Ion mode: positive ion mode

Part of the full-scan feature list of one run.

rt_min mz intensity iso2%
5.13 317.022 1.9e2 -
5.16 801.195 1.3e2 -
5.17 771.194 2.9e2 -
5.24 353.077 2.3e2 -
5.27 859.168 3.3e2 15
5.29 492.109 8.2e1 -
5.30 494.119 1.1e3 -
5.30 985.234 6.0e2 20
5.30 495.130 3.1e2 -
5.30 1038.143 8.2e1 53
5.30 331.076 7.9e1 -
5.32 214.174 1.1e2 -
5.33 463.113 2.6e2 -
5.51 831.207 2.4e2 -
5.52 719.201 5.2e2 12
5.52 493.121 4.1e2 -
5.54 719.197 6.0e2 10
5.54 689.191 5.1e2 -
5.54 515.142 1.9e2 -
5.54 754.233 1.2e2 -
5.54 759.193 1.1e2 -
5.64 719.210 8.1e1 -
5.65 659.183 1.0e2 -
5.67 801.203 2.0e2 -
5.72 689.188 5.3e2 -
5.79 411.029 2.6e2 -
5.81 579.119 9.0e1 -
5.84 113.962 7.7e1 -
6.14 689.185 9.6e1 -
6.39 801.204 2.1e2 -
6.40 761.209 7.9e2 14
6.40 557.149 4.2e2 -
6.40 796.246 2.3e2 -
6.40 873.153 8.4e1 -
6.74 113.961 7.9e1 -
7.06 331.073 3.9e2 -
7.11 527.143 1.4e2 11
7.15 275.192 3.7e2 -
7.15 351.205 3.3e2 -
7.15 195.132 1.1e2 -
7.15 293.203 2.2e2 -
7.15 364.126 1.2e2 -
7.28 527.142 9.7e1 -
7.57 353.220 3.0e2 -
7.57 295.219 2.1e2 -
7.57 195.133 1.5e2 -
7.57 277.210 1.3e2 -
7.57 714.383 1.1e2 -
7.57 307.078 8.3e1 -
7.58 266.054 7.6e1 -
7.67 238.058 1.1e2 -
7.67 279.083 1.1e2 -
7.67 598.308 8.1e1 -
7.67 269.074 8.0e1 -
7.68 179.138 3.4e2 -
7.68 161.127 2.3e2 -
7.68 482.224 1.1e2 -
7.68 197.148 9.9e1 -
7.69 179.135 3.0e2 -
7.84 130.963 8.1e1 -
7.91 567.301 1.4e2 -
7.92 549.292 2.8e2 -
7.92 638.228 9.6e1 -
7.93 638.216 8.2e1 -
8.57 158.958 1.7e2 -
9.04 418.215 2.1e2 -
9.05 409.154 2.3e2 -
9.06 387.169 6.1e2 -
9.10 418.211 2.1e2 -
9.13 432.226 1.2e2 -
9.15 432.230 1.1e2 -
9.28 111.015 1.3e2 -
10.23 699.339 1.1e2 -
10.23 353.261 9.2e1 -
10.33 158.959 1.1e2 -
10.38 476.270 9.0e1 -
10.39 519.321 1.1e2 -
10.42 518.314 3.3e2 -
10.49 476.262 8.4e1 -
10.58 476.267 1.6e2 -
10.63 518.312 4.2e2 -
10.80 476.272 8.8e1 -
10.99 277.211 1.5e2 -
11.13 333.235 2.0e2 -
11.19 520.326 8.4e2 -
11.31 579.268 8.3e1 -
11.36 522.288 1.3e2 -
11.44 479.287 1.1e2 -
11.47 521.331 2.7e2 -
11.48 487.237 1.1e2 -
11.49 478.282 3.6e2 -
11.50 335.251 1.7e2 -
11.52 537.290 1.4e2 -
11.58 353.263 1.3e2 -
11.64 487.239 1.1e2 -
11.81 158.959 7.9e1 -
11.99 401.277 1.4e2 -
12.00 445.306 9.3e1 -
12.03 357.255 1.5e2 -
12.03 335.265 1.2e2 -
